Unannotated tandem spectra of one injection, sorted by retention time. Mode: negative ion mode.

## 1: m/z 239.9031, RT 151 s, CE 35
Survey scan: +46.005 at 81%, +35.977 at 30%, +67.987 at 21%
57.910: 0.84
77.012: 0.85
79.881: 1.00
140.187: 0.84

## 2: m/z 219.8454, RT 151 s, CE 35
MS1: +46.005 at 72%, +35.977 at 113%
64.231: 0.33
70.180: 0.39
77.468: 0.35
82.554: 0.37
87.393: 0.35
94.143: 0.35
129.867: 1.00
144.371: 0.32
173.556: 0.86
219.846: 0.45

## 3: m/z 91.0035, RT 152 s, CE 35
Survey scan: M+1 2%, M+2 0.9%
52.070: 0.87
52.172: 0.85
54.293: 0.85
55.800: 1.00
59.823: 0.84
77.649: 0.86
84.078: 0.83
87.361: 0.92

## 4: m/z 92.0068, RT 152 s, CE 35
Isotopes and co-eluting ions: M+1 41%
58.524: 0.99
65.494: 1.00
67.837: 0.84
70.435: 0.98
84.143: 0.93
85.636: 0.97

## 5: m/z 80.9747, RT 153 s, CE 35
54.425: 0.90
64.761: 1.00
74.326: 0.91

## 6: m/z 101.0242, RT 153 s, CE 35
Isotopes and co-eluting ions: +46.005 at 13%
51.341: 0.92
52.063: 0.82
53.689: 0.92
54.281: 0.88
61.361: 0.88
61.748: 1.00
67.547: 0.77
74.586: 0.92
76.937: 0.94

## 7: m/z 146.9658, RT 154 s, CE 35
61.988: 1.00

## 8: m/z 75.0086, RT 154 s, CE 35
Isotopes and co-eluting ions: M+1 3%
59.730: 0.07
75.008: 1.00

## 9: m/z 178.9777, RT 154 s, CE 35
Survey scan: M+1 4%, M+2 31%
52.055: 0.10
90.998: 1.00
91.097: 0.11
134.987: 0.87
178.977: 0.14

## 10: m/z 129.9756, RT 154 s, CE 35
61.988: 1.00

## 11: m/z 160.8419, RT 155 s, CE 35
68.094: 0.36
71.979: 0.42
110.043: 0.40
159.114: 0.37
160.842: 1.00

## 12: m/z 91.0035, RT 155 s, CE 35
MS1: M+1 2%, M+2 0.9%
51.740: 0.82
71.393: 0.94
74.338: 0.93
82.311: 0.88
87.061: 1.00

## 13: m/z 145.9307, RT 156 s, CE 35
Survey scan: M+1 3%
59.438: 0.31
59.440: 0.35
61.988: 1.00
76.338: 0.33
89.980: 0.35
105.355: 0.36
124.332: 0.32

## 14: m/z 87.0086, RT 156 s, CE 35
67.584: 0.97
75.344: 1.00
83.618: 0.93

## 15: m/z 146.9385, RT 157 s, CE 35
61.988: 1.00

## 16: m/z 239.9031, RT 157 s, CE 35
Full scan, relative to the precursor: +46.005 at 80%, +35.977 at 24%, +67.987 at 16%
55.978: 0.85
71.347: 0.99
72.268: 1.00
73.575: 0.87
76.789: 0.93
79.095: 0.89
106.025: 0.91
153.429: 1.00
156.222: 0.96

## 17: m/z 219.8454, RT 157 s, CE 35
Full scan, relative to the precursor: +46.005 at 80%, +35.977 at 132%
60.072: 0.36
85.883: 0.44
98.098: 0.40
129.867: 1.00
130.874: 0.47
149.985: 0.47
149.999: 0.55
150.005: 0.48

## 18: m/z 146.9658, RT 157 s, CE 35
61.988: 1.00

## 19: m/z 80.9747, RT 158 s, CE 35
52.708: 1.00
67.428: 0.99

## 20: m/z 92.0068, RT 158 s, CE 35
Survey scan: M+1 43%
53.101: 0.81
55.537: 0.85
56.396: 0.91
57.660: 1.00
62.016: 0.79
74.010: 0.91
77.832: 0.77
79.585: 0.90
83.436: 0.85
83.539: 0.77

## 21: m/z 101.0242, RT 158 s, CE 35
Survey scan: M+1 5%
50.215: 0.98
54.587: 0.89
68.763: 0.94
69.408: 1.00
87.567: 0.88

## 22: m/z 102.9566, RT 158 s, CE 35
54.249: 1.00
54.612: 0.84
58.629: 0.79
58.735: 0.78
66.574: 0.96
68.480: 0.79
71.352: 0.77
74.045: 0.78
76.405: 0.91
92.974: 0.85

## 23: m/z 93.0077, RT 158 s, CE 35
52.609: 0.77
61.743: 0.79
62.546: 1.00
63.414: 0.96
68.269: 0.76
74.321: 0.94

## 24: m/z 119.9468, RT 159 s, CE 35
50.563: 0.15
51.497: 0.15
52.478: 0.16
60.591: 0.15
61.988: 1.00
74.484: 0.17
95.136: 0.15
95.180: 0.15
102.369: 0.15
108.624: 0.15

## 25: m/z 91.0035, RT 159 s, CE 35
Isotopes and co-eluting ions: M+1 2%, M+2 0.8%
52.245: 0.85
53.923: 0.86
62.223: 0.91
70.474: 1.00
81.583: 0.99
85.132: 0.99

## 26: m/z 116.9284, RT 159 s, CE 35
53.492: 0.02
73.029: 0.09
75.525: 0.02
99.925: 1.00
116.928: 0.74

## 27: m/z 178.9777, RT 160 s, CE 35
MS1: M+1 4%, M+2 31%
84.027: 0.10
90.998: 1.00
104.993: 0.10
115.024: 0.10
134.988: 0.70
137.868: 0.10
178.977: 0.15

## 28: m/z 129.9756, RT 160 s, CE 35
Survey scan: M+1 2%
61.988: 1.00
87.870: 0.02
95.587: 0.02

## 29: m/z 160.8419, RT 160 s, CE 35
63.298: 0.34
70.784: 0.29
78.538: 0.29
108.497: 0.27
119.296: 0.27
133.127: 0.24
141.849: 0.27
143.677: 0.27
157.235: 0.28
160.842: 1.00

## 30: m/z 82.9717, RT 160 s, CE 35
64.737: 0.82
68.075: 0.82
72.678: 0.98
74.391: 0.90
76.291: 0.94
77.010: 1.00
79.661: 0.96

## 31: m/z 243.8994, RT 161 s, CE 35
61.988: 1.00
74.917: 0.10
88.115: 0.10
149.974: 0.13
150.007: 0.11
150.013: 0.11
150.019: 0.12
159.831: 0.11
217.919: 0.10

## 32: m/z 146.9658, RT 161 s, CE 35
61.988: 1.00

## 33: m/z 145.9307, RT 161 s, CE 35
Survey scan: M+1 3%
61.988: 1.00
69.993: 0.51
74.132: 0.45
101.933: 0.53

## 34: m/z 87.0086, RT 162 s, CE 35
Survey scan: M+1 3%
50.831: 0.94
61.470: 0.98
71.659: 1.00
78.603: 0.93

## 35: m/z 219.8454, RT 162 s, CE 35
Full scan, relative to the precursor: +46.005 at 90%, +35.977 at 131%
52.074: 0.44
76.042: 0.44
89.076: 0.42
98.065: 0.42
101.926: 0.43
129.867: 1.00

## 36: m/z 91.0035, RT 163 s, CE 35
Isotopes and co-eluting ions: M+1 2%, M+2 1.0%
57.109: 1.00
58.477: 0.97

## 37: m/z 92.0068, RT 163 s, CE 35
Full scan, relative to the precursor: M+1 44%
53.486: 1.00
62.340: 0.90
74.470: 0.91
74.975: 0.91
88.245: 0.94

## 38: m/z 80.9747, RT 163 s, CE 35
51.764: 1.00
56.613: 0.85
58.517: 0.88
59.093: 0.82
78.784: 0.85

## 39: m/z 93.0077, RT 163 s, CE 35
57.087: 0.80
59.037: 0.97
73.904: 1.00

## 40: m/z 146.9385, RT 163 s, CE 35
61.988: 1.00

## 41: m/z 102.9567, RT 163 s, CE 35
58.548: 0.72
75.006: 1.00
78.344: 0.73
78.382: 0.77
79.599: 0.83

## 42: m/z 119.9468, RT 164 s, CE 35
61.988: 1.00
71.917: 0.12
75.943: 0.11
80.628: 0.11
80.835: 0.11
85.289: 0.12
96.685: 0.10
99.347: 0.11
114.415: 0.10

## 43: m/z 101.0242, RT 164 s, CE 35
58.114: 1.00
59.689: 0.88
70.254: 0.92
70.406: 0.94
72.292: 0.81
75.433: 0.97
78.192: 0.80
84.397: 0.93
89.476: 0.96

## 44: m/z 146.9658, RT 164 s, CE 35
61.988: 1.00

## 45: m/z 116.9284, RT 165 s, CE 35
59.013: 0.02
73.029: 0.08
75.097: 0.02
79.938: 0.02
99.925: 1.00
114.120: 0.03
116.928: 0.78

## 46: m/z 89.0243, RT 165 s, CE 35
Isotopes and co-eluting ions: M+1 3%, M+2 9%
53.355: 0.20
56.332: 0.22
64.461: 0.21
89.024: 1.00

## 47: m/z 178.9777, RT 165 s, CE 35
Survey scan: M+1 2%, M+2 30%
56.005: 0.11
90.998: 1.00
94.993: 0.12
129.930: 0.11
134.988: 0.81
176.935: 0.11

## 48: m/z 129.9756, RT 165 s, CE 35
61.988: 1.00
110.108: 0.02

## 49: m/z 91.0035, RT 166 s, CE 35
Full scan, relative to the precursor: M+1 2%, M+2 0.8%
52.780: 0.84
55.810: 0.72
56.675: 0.80
67.747: 0.76
79.957: 0.77
84.801: 0.87
85.308: 0.79
86.495: 1.00

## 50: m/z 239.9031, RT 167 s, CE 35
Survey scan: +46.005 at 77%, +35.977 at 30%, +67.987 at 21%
50.053: 0.92
76.990: 0.88
89.102: 1.00
93.127: 0.84
209.846: 0.94

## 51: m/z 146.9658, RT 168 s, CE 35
61.988: 1.00

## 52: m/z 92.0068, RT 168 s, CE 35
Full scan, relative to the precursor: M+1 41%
53.230: 0.91
62.328: 0.83
66.816: 0.72
67.519: 1.00

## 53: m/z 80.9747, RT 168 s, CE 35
51.699: 0.95
53.630: 0.93
58.093: 0.87
61.199: 0.85
64.387: 0.99
69.609: 1.00
71.335: 0.92
74.513: 0.99

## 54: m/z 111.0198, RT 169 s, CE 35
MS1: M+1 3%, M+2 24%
54.035: 0.65
75.081: 0.64
98.073: 0.66
111.019: 1.00

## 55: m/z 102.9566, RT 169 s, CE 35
51.282: 0.77
64.570: 1.00
74.429: 0.96
80.206: 0.96
82.926: 0.87
83.165: 0.72

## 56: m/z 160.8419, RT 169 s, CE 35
61.943: 0.32
82.873: 0.31
108.949: 0.39
117.154: 0.36
160.841: 1.00

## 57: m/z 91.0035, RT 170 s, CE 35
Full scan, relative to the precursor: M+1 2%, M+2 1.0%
50.089: 1.00
52.418: 0.84
61.573: 0.94
66.582: 1.00

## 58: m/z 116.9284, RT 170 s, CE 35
52.343: 0.03
54.773: 0.03
61.831: 0.02
73.029: 0.10
91.230: 0.02
99.925: 1.00
101.483: 0.03
101.539: 0.03
103.157: 0.03
116.928: 0.79

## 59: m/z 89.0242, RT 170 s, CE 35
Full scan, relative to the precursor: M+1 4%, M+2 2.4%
55.581: 0.17
57.419: 0.16
58.735: 0.17
70.889: 0.15
73.114: 0.14
74.132: 0.13
74.331: 0.15
80.386: 0.14
83.580: 0.14
89.024: 1.00

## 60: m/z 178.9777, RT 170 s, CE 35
60.956: 0.10
90.998: 0.90
94.993: 0.14
134.987: 1.00
149.894: 0.12

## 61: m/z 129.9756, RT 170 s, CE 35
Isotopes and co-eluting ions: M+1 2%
61.988: 1.00

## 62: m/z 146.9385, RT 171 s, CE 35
61.988: 1.00

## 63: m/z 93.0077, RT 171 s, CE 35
50.047: 0.75
52.330: 0.86
58.895: 0.87
60.031: 1.00
69.251: 0.80
82.280: 0.87

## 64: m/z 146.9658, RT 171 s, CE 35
61.988: 1.00

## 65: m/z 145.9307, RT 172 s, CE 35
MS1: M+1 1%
58.159: 0.30
59.515: 0.27
61.464: 0.30
61.988: 1.00
88.342: 0.29
102.704: 0.34
108.846: 0.34
127.274: 0.33

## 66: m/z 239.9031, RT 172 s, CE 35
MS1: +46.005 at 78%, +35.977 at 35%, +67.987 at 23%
50.594: 0.53
64.448: 0.65
70.401: 0.58
74.977: 0.60
84.899: 0.54
107.371: 0.53
111.031: 0.52
114.755: 0.52
157.216: 0.60
173.543: 1.00

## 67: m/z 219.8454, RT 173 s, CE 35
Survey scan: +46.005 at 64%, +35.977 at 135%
53.890: 0.95
58.039: 0.86
68.826: 0.86
76.830: 0.89
82.686: 0.75
120.336: 0.86
129.867: 1.00

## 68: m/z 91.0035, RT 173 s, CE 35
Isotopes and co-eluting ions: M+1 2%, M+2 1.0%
66.650: 1.00
75.209: 0.98
76.478: 1.00
84.774: 0.95

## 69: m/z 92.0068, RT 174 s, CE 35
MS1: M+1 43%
52.387: 0.97
56.018: 0.85
73.577: 1.00
85.527: 0.91
87.776: 0.93

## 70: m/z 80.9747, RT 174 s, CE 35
53.561: 0.90
55.152: 0.80
57.994: 0.87
78.798: 1.00

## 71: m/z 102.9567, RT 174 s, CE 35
53.995: 0.95
56.609: 1.00
62.478: 0.96
75.496: 0.97

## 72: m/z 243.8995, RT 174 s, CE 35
51.906: 0.10
55.589: 0.10
61.988: 1.00
72.195: 0.09
101.739: 0.10
116.557: 0.09
127.202: 0.11
171.525: 0.10
197.905: 0.16

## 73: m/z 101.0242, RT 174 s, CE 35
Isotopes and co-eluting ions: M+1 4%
53.032: 0.95
55.318: 0.76
67.541: 0.87
69.197: 0.77
72.373: 0.87
74.324: 1.00
87.475: 0.82
90.974: 0.83

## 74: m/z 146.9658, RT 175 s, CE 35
61.988: 1.00

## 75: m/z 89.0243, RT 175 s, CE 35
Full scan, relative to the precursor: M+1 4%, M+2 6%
78.879: 0.19
89.024: 1.00

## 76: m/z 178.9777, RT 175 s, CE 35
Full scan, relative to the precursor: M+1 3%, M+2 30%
56.053: 0.09
90.998: 0.89
92.967: 0.11
134.988: 1.00
162.166: 0.10
170.862: 0.11

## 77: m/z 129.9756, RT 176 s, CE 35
59.746: 0.02
61.057: 0.02
61.988: 1.00
93.773: 0.02

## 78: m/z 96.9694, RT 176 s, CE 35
52.740: 0.05
57.801: 0.05
58.187: 0.05
62.594: 0.06
65.393: 0.05
78.959: 1.00
79.957: 0.90
84.722: 0.05
84.748: 0.05

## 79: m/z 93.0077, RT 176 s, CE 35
51.473: 0.81
56.504: 0.90
57.125: 0.84
61.606: 0.76
64.156: 1.00
72.541: 0.80
79.835: 0.87

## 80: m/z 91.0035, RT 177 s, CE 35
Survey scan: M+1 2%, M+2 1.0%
55.532: 0.93
66.660: 0.87
69.813: 0.85
79.038: 1.00
85.095: 0.86

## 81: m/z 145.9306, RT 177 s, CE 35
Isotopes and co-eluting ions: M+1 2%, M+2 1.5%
53.598: 0.35
59.365: 0.33
61.988: 1.00
86.486: 0.43
88.408: 0.37
101.933: 0.53
103.213: 0.34
119.324: 0.42
122.638: 0.41
134.354: 0.38

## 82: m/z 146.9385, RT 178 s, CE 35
61.988: 1.00

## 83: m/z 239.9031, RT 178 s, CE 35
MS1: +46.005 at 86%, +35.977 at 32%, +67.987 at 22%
54.121: 0.83
58.912: 0.93
60.866: 0.78
63.105: 0.92
68.179: 0.99
73.314: 0.93
97.687: 0.73
107.578: 0.80
157.387: 0.86
220.688: 1.00

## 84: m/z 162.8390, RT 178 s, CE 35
59.070: 0.32
61.988: 0.40
62.970: 0.31
118.986: 0.29
118.992: 0.91
162.839: 1.00

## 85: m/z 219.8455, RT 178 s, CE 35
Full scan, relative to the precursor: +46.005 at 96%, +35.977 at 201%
55.915: 0.45
57.041: 0.42
95.131: 0.42
129.867: 0.72
139.892: 0.50
149.997: 1.00
150.004: 0.62

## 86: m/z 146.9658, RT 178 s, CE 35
61.988: 1.00

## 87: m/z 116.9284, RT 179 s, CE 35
57.923: 0.03
73.029: 0.10
99.925: 1.00
116.928: 0.79

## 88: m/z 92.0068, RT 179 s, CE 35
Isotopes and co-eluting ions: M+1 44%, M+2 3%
53.316: 0.86
55.416: 0.91
62.335: 0.96
64.271: 0.89
77.034: 0.89
77.190: 0.82
77.990: 1.00
86.002: 0.75

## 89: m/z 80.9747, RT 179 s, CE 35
53.971: 0.83
55.782: 0.83
63.454: 1.00
64.448: 0.83
66.634: 0.83
67.829: 0.93
67.949: 0.87
70.572: 0.87
74.593: 0.91

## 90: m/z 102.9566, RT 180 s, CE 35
55.729: 0.85
68.886: 0.97
83.682: 0.92
88.325: 0.97
89.506: 0.83
89.607: 1.00

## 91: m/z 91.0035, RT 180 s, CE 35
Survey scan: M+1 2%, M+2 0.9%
85.789: 1.00
85.876: 0.91

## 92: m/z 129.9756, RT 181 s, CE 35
61.988: 1.00

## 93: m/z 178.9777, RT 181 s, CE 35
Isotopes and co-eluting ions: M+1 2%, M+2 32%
74.017: 0.14
90.998: 0.97
134.988: 1.00
154.821: 0.11

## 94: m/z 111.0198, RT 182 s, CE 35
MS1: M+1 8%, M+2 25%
54.383: 0.92
96.139: 1.00

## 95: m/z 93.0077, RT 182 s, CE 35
51.879: 0.98
54.051: 0.81
61.538: 1.00

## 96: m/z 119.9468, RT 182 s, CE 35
61.988: 1.00
71.901: 0.17
83.092: 0.15
88.062: 0.17

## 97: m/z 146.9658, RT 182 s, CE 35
61.988: 1.00

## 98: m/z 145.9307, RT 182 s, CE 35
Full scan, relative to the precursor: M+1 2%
54.842: 0.44
61.988: 1.00
71.706: 0.43
78.671: 0.46
85.228: 0.44
90.766: 0.43
92.719: 0.44

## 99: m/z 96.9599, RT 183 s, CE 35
56.971: 0.03
61.919: 0.03
78.959: 0.53
79.957: 0.54
94.106: 0.03
96.960: 1.00

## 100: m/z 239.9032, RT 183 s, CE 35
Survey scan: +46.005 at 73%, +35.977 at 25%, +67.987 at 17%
52.000: 0.75
59.913: 0.82
66.944: 1.00
75.082: 0.88

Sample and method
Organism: Vibrio cholerae
Mass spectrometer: Thermo Fusion Orbitrap
Run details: material: bacterial cells; method: rp neg; strain: N16961 background; sample source: Bacterial origin; factor: mutanat
Project: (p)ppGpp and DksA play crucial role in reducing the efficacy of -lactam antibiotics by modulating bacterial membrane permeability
